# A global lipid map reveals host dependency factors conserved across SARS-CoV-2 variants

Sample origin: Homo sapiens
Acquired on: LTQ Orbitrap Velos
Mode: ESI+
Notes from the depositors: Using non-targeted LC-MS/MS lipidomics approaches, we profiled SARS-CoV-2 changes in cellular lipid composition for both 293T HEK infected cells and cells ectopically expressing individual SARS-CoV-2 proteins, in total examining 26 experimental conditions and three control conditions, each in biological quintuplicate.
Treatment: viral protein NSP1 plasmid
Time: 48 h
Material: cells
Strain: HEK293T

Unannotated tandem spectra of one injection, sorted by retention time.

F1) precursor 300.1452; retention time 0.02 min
m/z          RA
111.080      205
121.028      215
123.146      138
128.086      82
135.130      70
141.097      340
199.195      315
215.021      90
226.221      602
227.105      232
257.241      157
258.994      450
264.078      46
282.174      571
283.281      999

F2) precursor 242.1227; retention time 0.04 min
m/z          RA
121.160      90
153.138      45
156.890      112
182.114      47
199.251      154
201.136      323
207.196      318
223.114      74
224.243      921
225.187      999

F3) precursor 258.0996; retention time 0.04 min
m/z          RA
92.083       11
119.160      12
132.164      13
143.002      13
258.097      999

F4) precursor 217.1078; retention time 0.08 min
m/z          RA
139.038      31
155.155      968
157.995      198
173.222      999
199.235      784
200.167      175

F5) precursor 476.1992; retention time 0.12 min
m/z          RA
111.052      66
123.074      38
221.138      409
228.124      42
295.024      140
304.157      33
309.227      20
369.150      643
370.012      22
378.799      21
384.288      55
391.103      26
416.181      59
443.180      184
458.660      508
459.299      999

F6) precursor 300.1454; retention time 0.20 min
m/z          RA
57.077       39
81.028       109
85.048       304
193.219      43
198.985      437
210.990      67
239.056      134
243.071      70
265.256      209
268.142      622
271.301      100
282.227      999
283.229      202

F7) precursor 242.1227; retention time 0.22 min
m/z          RA
142.123      437
170.221      47
184.128      208
201.107      100
224.199      330
225.153      999

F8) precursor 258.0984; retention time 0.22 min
m/z          RA
152.922      11
164.918      10
202.177      11
207.225      12
253.796      11
258.097      999

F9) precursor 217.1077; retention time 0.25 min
m/z          RA
119.138      23
155.054      404
158.136      49
171.222      155
173.071      999
176.093      47
199.078      795

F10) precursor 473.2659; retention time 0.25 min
m/z          RA
139.095      167
150.182      189
241.088      46
247.183      199
271.098      405
285.274      391
299.338      121
303.677      465
329.116      541
340.168      89
341.236      848
366.775      244
388.015      999
391.103      380
396.677      44
413.044      474
415.353      212
431.354      54
455.290      580
456.947      87

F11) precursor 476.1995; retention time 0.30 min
m/z          RA
221.155      150
238.041      24
281.341      27
295.121      45
369.137      380
390.925      54
408.961      26
415.933      45
418.304      22
443.229      55
449.943      21
457.680      53
459.195      999

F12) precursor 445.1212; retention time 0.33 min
m/z          RA
200.100      21
223.095      27
241.015      25
300.201      32
341.054      194
361.347      21
363.129      184
371.275      45
427.477      50
428.206      111
429.112      999
436.965      24

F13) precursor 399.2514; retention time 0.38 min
m/z          RA
111.101      46
128.886      65
195.115      52
197.826      26
199.093      224
209.093      34
219.178      23
255.079      372
257.286      20
273.320      91
299.274      999
300.113      28
317.156      44
325.243      47
341.147      60
364.127      21
380.665      102
381.295      166

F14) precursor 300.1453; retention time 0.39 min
m/z          RA
88.108       23
102.100      71
103.060      61
169.128      59
213.182      48
229.107      103
233.129      285
240.284      219
243.250      63
283.282      999

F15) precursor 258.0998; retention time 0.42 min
m/z          RA
106.065      11
181.101      12
253.006      11
258.097      999

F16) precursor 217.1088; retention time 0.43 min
m/z          RA
129.105      200
133.128      54
155.139      288
158.066      77
161.208      30
173.155      999
189.167      59

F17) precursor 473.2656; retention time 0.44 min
m/z          RA
251.056      348
267.201      59
269.117      133
283.215      103
331.746      309
357.180      79
379.376      43
391.187      231
392.033      134
405.115      108
412.829      140
414.944      52
419.233      125
428.479      314
445.375      118
455.265      999
456.367      437

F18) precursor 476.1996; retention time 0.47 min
m/z          RA
139.147      25
221.042      140
267.771      21
281.066      29
294.080      24
295.121      162
305.962      24
369.059      347
391.149      44
408.190      47
433.774      30
443.235      114
457.455      43
458.505      145
459.201      999
466.847      67

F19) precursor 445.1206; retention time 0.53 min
m/z          RA
266.059      23
285.254      21
362.934      178
363.946      30
384.848      37
387.015      52
428.004      128
429.068      999
430.685      22

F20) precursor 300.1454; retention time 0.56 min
m/z          RA
111.112      80
127.126      68
199.199      349
206.996      31
214.987      208
237.960      101
254.238      404
258.220      175
268.311      487
281.303      238
282.252      314
283.218      999
283.907      117

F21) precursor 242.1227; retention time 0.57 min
m/z          RA
88.125       100
114.035      84
122.093      32
182.172      66
183.232      232
201.012      387
219.177      84
224.233      487
225.176      999

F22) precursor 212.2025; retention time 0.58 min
m/z          RA
78.003       116
86.077       698
125.166      284
136.113      179
140.145      141
149.176      130
152.175      999
154.179      105
166.182      227
179.121      216
195.186      198

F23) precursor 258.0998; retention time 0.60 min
m/z          RA
99.087       13
102.027      13
108.976      15
159.005      21
215.888      14
258.097      999

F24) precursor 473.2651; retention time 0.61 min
m/z          RA
217.178      165
267.320      43
341.309      756
355.094      147
357.213      54
385.288      91
387.980      663
388.868      485
391.274      999
397.399      522
409.066      86
413.256      606
414.665      317
417.366      272
431.351      260
443.420      236
456.323      176

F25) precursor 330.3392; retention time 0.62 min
m/z          RA
102.080      10
107.037      8
110.140      9
118.003      8
140.091      11
141.155      9
146.191      11
146.992      8
158.189      8
165.847      9
186.058      10
314.197      9
322.019      9
330.337      999

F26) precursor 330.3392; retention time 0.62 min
m/z          RA
169.039      67
172.105      34
175.019      108
203.199      61
220.280      131
247.110      96
248.264      220
252.152      260
253.092      222
256.256      71
258.169      122
260.256      176
263.137      60
269.728      999
272.337      152
286.165      175
312.319      253
313.265      157

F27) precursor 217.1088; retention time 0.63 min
m/z          RA
135.062      26
155.081      908
157.030      41
158.172      44
173.089      999
176.188      131
199.178      650

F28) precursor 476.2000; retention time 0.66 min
m/z          RA
221.206      171
295.153      30
343.287      24
369.248      267
394.111      21
404.778      27
443.053      65
447.710      104
459.211      999

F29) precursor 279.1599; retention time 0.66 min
m/z          RA
100.029      345
102.106      310
107.132      342
108.952      328
115.886      387
145.143      323
149.024      427
163.999      472
200.257      369
220.972      999
226.139      331

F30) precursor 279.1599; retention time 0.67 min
m/z          RA
113.060      21
149.185      450
155.097      22
167.092      160
197.015      72
203.848      41
205.092      999
208.966      53
221.057      57
236.180      22
243.232      20
250.941      30
261.241      529

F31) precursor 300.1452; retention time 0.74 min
m/z          RA
81.116       252
111.043      76
112.102      306
124.146      76
129.148      200
134.104      50
215.219      122
238.087      229
240.137      285
241.224      502
258.203      383
282.353      999

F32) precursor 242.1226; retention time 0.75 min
m/z          RA
102.106      101
158.192      37
168.206      77
198.240      114
201.012      30
207.258      138
224.235      999
225.264      436

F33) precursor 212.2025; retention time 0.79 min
m/z          RA
86.079       999
98.090       51
123.093      185
136.162      81
148.084      133
152.149      515
170.037      35
178.221      165
180.195      39

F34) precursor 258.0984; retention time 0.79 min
m/z          RA
100.031      12
121.144      10
143.028      11
176.894      12
186.058      19
258.097      999

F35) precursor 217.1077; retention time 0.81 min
m/z          RA
69.027       103
128.135      69
129.051      125
130.022      27
147.112      176
155.192      573
158.114      144
173.060      999
175.936      72
199.123      886

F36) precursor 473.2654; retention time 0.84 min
m/z          RA
173.030      172
193.097      94
235.090      125
251.034      199
297.135      84
307.283      157
325.360      278
333.191      314
357.251      197
369.293      370
391.069      999
395.808      98
397.840      91
399.139      199
400.899      277
413.192      163
414.383      322
415.305      598
417.496      213
455.115      249
455.780      239
457.193      207

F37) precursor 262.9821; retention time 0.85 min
m/z          RA
104.985      999
115.100      38
180.925      197
189.178      27
221.096      66
226.251      81
245.287      611
246.269      60

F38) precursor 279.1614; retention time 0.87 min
m/z          RA
94.005       889
103.860      978
124.008      924
279.159      999

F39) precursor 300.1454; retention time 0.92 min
m/z          RA
136.150      135
169.117      43
199.137      67
211.199      29
222.093      351
226.229      87
240.916      252
242.081      132
254.181      120
282.277      999
283.180      813

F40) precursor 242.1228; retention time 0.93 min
m/z          RA
96.024       22
142.187      73
150.129      191
157.075      114
167.177      215
182.175      162
200.930      31
206.257      290
207.097      164
224.222      923
225.240      999

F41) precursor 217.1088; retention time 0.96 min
m/z          RA
107.107      50
111.075      71
128.120      31
129.102      128
145.139      58
155.097      999
158.055      92
173.063      734
199.121      896

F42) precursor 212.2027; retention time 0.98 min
m/z          RA
86.112       999
120.103      36
136.168      626
153.167      96
166.173      260
179.146      410
180.134      69

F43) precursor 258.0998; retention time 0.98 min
m/z          RA
113.998      21
114.070      13
146.090      14
168.202      11
184.779      13
209.888      15
240.303      14
249.066      12
258.097      999

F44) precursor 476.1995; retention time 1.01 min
m/z          RA
221.044      124
222.142      69
280.988      57
295.142      173
369.117      347
382.268      24
393.986      69
417.479      29
418.129      29
443.282      111
457.323      69
458.693      411
459.294      999

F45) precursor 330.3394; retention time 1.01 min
m/z          RA
137.128      10
183.170      8
186.057      21
211.884      9
228.909      9
251.716      11
330.337      999

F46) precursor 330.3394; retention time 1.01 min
m/z          RA
88.071       73
117.107      230
141.998      119
164.102      48
175.054      200
182.058      117
184.087      65
198.012      102
239.176      157
245.122      159
248.193      127
250.864      162
252.119      159
252.914      695
254.023      135
255.089      526
262.989      287
268.791      74
295.360      394
300.718      110
303.354      243
312.374      999

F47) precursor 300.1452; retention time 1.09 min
m/z          RA
72.095       251
74.105       35
129.087      185
187.204      107
199.168      67
210.209      207
213.076      214
214.964      151
223.171      185
226.283      159
241.034      43
243.106      101
258.763      148
281.330      35
282.260      999
283.184      714

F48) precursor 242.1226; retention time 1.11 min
m/z          RA
114.084      184
124.281      134
142.242      102
163.255      110
168.236      189
182.402      26
201.417      70
205.272      53
206.268      59
214.332      331
223.418      48
224.228      999
225.269      835

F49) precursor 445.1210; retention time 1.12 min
m/z          RA
341.059      102
363.029      134
385.065      59
387.183      24
401.174      30
427.327      77
429.049      999

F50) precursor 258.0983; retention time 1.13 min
m/z          RA
91.894       12
96.042       12
101.882      13
231.937      15
235.076      12
258.097      999

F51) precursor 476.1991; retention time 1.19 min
m/z          RA
147.131      30
216.179      23
221.128      85
236.212      30
295.201      99
355.428      27
357.015      27
368.096      43
369.153      526
382.271      26
390.932      75
414.485      22
417.975      39
443.255      122
457.307      78
459.265      999

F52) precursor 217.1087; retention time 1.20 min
m/z          RA
143.099      53
147.137      44
155.088      999
158.131      162
173.213      512
175.990      60
199.150      358

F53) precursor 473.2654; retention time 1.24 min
m/z          RA
113.123      202
123.123      140
190.988      135
277.202      182
285.190      292
299.158      183
312.295      413
314.972      215
333.243      533
357.207      187
388.073      372
390.232      444
390.940      344
395.377      480
413.055      322
415.261      401
432.267      175
438.044      320
442.274      221
453.194      220
455.379      999
456.318      231

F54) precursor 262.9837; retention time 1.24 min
m/z          RA
105.076      644
151.098      124
173.160      44
181.106      209
203.209      24
220.928      80
227.278      225
245.302      999

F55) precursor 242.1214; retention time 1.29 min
m/z          RA
81.004       121
112.113      391
142.184      474
146.188      257
182.111      520
198.150      231
207.243      999
214.243      282

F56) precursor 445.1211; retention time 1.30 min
m/z          RA
195.033      25
341.122      179
362.321      36
363.015      130
382.894      24
386.082      23
387.135      27
427.013      22
428.403      73
429.099      999

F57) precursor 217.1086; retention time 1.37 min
m/z          RA
111.085      84
129.092      147
155.205      621
158.083      143
173.099      653
197.921      42
199.087      999
200.162      21

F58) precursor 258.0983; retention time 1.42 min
m/z          RA
91.011       13
108.107      11
119.870      14
180.851      12
249.798      13
258.096      999

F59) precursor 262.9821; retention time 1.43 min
m/z          RA
83.056       150
104.999      630
132.054      41
135.091      126
149.174      29
161.046      42
181.016      159
222.056      79
245.244      999
246.293      344

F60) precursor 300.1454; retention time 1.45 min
m/z          RA
101.108      99
126.030      40
182.098      109
240.135      253
241.078      79
242.079      187
263.083      122
264.169      205
273.168      205
281.272      52
282.333      584
283.171      999

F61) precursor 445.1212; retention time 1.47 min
m/z          RA
123.137      21
298.271      21
328.326      31
341.060      112
357.253      23
363.079      122
387.308      27
427.523      55
429.057      999
437.041      42

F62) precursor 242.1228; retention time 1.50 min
m/z          RA
71.070       290
102.136      23
142.098      103
182.171      132
188.107      53
214.217      218
224.278      999
225.138      816

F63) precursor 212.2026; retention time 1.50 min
m/z          RA
58.081       140
72.080       999
120.135      197
126.999      113
141.187      199
148.121      331
150.181      65
153.129      292
170.160      369
176.163      121
179.203      738
194.202      234
195.238      580
